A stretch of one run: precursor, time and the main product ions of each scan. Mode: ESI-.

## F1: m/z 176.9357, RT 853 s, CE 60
78.9591 <100>
158.9254 <8>
176.9360 <6>

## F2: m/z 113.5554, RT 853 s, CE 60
68.9958 <100>
69.9991 <92>

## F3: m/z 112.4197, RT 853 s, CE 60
68.9958 <100>

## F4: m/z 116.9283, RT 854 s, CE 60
73.0294 <2>
99.9258 <83>
116.9286 <100>

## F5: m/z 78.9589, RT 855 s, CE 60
62.9641 <1>
78.9591 <100>

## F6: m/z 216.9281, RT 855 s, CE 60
78.9591 <100>
79.9574 <2>
96.9601 <22>
96.9697 <45>
198.9185 <2>

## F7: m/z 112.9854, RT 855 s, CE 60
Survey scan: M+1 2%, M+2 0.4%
68.9958 <100>
112.9857 <2>

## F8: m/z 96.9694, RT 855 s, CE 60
78.9591 <100>
79.9574 <2>
96.9697 <9>

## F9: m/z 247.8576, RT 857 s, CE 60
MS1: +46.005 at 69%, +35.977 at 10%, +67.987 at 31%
68.9957 <1>
78.9591 <100>
173.9227 <1>
185.9028 <9>
191.9334 <3>
193.8650 <1>
200.8443 <1>
242.1978 <1>
247.8583 <70>

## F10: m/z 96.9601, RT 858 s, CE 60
78.9591 <100>
79.9574 <2>
96.9601 <10>

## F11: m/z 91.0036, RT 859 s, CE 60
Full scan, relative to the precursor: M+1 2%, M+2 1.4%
58.5743 <82>
61.3250 <100>
67.3678 <91>
86.9333 <91>
88.8496 <98>

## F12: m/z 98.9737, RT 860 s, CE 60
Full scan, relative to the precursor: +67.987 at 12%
71.0135 <1>
78.9591 <42>
80.9633 <100>
81.9532 <13>
98.9738 <13>

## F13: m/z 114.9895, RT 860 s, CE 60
68.9958 <100>
69.9990 <3>
78.9591 <7>
96.9696 <1>
97.9314 <15>
114.9900 <2>

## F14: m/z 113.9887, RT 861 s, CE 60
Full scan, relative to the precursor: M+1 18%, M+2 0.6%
68.9958 <100>
69.9991 <93>
113.9890 <5>

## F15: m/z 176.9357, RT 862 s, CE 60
78.9591 <100>
158.9254 <9>
176.9360 <6>

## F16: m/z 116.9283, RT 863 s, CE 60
73.0295 <2>
99.9258 <88>
116.9286 <100>

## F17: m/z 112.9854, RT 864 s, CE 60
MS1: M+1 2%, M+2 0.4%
68.9958 <100>
112.9856 <2>

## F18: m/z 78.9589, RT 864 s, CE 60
62.9641 <1>
78.9591 <100>

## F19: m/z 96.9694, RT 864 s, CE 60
78.9591 <100>
79.9573 <1>
96.9697 <8>

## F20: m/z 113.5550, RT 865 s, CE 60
68.9958 <100>
69.9991 <90>

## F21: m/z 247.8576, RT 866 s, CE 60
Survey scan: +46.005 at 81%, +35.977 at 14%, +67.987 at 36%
78.9591 <100>
129.1404 <1>
133.8724 <1>
173.9220 <2>
185.9037 <8>
191.9324 <3>
229.8464 <1>
247.8582 <64>

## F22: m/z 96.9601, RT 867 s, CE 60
78.9591 <100>
79.9574 <1>
96.9601 <8>

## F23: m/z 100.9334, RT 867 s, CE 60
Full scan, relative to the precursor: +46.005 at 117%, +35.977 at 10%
83.9310 <12>
100.9336 <100>

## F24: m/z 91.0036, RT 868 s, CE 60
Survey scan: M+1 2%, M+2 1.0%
54.4711 <62>
57.4489 <69>
60.3243 <62>
66.9329 <71>
70.0682 <85>
80.5877 <82>
89.4625 <100>

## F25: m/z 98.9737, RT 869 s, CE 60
78.9591 <37>
80.9633 <100>
81.9532 <11>
81.9616 <1>
98.9737 <11>

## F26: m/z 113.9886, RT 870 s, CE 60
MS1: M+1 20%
68.9958 <100>
69.9991 <95>
113.9889 <5>

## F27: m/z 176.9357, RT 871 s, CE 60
78.9591 <100>
158.9254 <9>
176.9361 <7>

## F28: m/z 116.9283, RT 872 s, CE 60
73.0295 <2>
99.9258 <86>
116.9286 <100>

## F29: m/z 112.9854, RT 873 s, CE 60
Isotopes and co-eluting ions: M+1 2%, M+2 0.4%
68.9958 <100>
112.9856 <2>

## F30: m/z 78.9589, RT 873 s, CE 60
62.9641 <1>
78.9591 <100>

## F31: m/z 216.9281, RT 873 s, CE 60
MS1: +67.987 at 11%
78.9591 <100>
79.9572 <1>
96.9601 <17>
96.9697 <45>
198.9184 <1>

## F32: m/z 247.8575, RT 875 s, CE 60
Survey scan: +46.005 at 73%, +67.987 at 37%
62.9556 <1>
78.9591 <100>
173.9226 <2>
185.9030 <10>
188.9270 <1>
191.9328 <3>
247.8581 <65>

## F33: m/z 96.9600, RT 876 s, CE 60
78.9591 <100>
79.9573 <1>
96.9601 <7>

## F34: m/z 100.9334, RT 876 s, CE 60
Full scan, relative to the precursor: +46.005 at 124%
73.0296 <9>
83.9309 <12>
100.9337 <100>

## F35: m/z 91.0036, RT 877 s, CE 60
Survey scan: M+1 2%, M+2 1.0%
58.4393 <100>
58.7600 <99>
60.8643 <90>
71.3569 <96>

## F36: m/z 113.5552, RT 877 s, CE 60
68.0134 <1>
68.9958 <100>
69.9991 <90>
71.0239 <1>

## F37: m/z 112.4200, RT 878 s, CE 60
68.9958 <100>

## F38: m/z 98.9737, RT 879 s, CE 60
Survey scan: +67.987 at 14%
55.0188 <1>
71.0136 <1>
78.9591 <38>
80.9633 <100>
81.9532 <7>
81.9615 <1>
98.9738 <13>

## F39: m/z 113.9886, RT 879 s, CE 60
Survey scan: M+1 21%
68.9958 <100>
69.9991 <98>
113.9890 <5>

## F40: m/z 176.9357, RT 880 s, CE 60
78.9591 <100>
158.9253 <8>
176.9359 <7>

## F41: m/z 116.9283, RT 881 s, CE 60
73.0295 <2>
99.9259 <85>
116.9286 <100>

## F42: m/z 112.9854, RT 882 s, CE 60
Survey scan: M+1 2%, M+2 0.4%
68.9958 <100>
112.9856 <2>

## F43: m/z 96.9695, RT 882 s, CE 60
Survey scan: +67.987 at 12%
78.9591 <100>
79.9574 <1>
96.9697 <9>

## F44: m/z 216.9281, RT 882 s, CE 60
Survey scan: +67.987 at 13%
78.9591 <100>
79.9574 <1>
96.9601 <14>
96.9697 <43>
198.9177 <2>

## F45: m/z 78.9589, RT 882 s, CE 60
62.9642 <1>
78.9591 <100>

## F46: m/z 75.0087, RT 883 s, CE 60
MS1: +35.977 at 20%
66.5772 <2>
72.9931 <7>
75.0088 <100>

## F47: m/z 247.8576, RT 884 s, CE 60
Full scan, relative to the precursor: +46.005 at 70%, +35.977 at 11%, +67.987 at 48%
59.0013 <1>
78.9591 <100>
93.8654 <2>
119.9160 <2>
175.1705 <2>
185.9027 <7>
191.9326 <3>
219.9290 <2>
242.9474 <2>
247.8582 <70>

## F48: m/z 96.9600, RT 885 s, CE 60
78.9591 <100>
79.9574 <1>
96.9601 <6>

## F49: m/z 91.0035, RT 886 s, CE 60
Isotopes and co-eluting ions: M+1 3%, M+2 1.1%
50.3487 <73>
51.4179 <67>
57.2025 <86>
67.7316 <76>
67.9019 <100>
70.4604 <94>
83.9889 <76>

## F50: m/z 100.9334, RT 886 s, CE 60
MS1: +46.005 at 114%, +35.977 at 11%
57.0346 <5>
73.0293 <6>
83.9308 <18>
100.9336 <100>

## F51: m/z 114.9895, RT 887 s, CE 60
68.9958 <100>
69.9992 <3>
78.9591 <5>
96.9697 <1>
97.9313 <14>
114.9901 <3>

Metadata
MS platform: Thermo Q Exactive Orbitrap
Preparation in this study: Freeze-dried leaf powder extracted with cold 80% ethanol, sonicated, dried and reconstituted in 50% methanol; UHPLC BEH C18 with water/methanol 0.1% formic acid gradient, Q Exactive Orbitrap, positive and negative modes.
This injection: run type: pooled QC; method: negative mode; chromatography: Reversed phase; ACQUITY UPLC BEH C18 (100 x 2.1mm,1.7um); material: Plant
Study: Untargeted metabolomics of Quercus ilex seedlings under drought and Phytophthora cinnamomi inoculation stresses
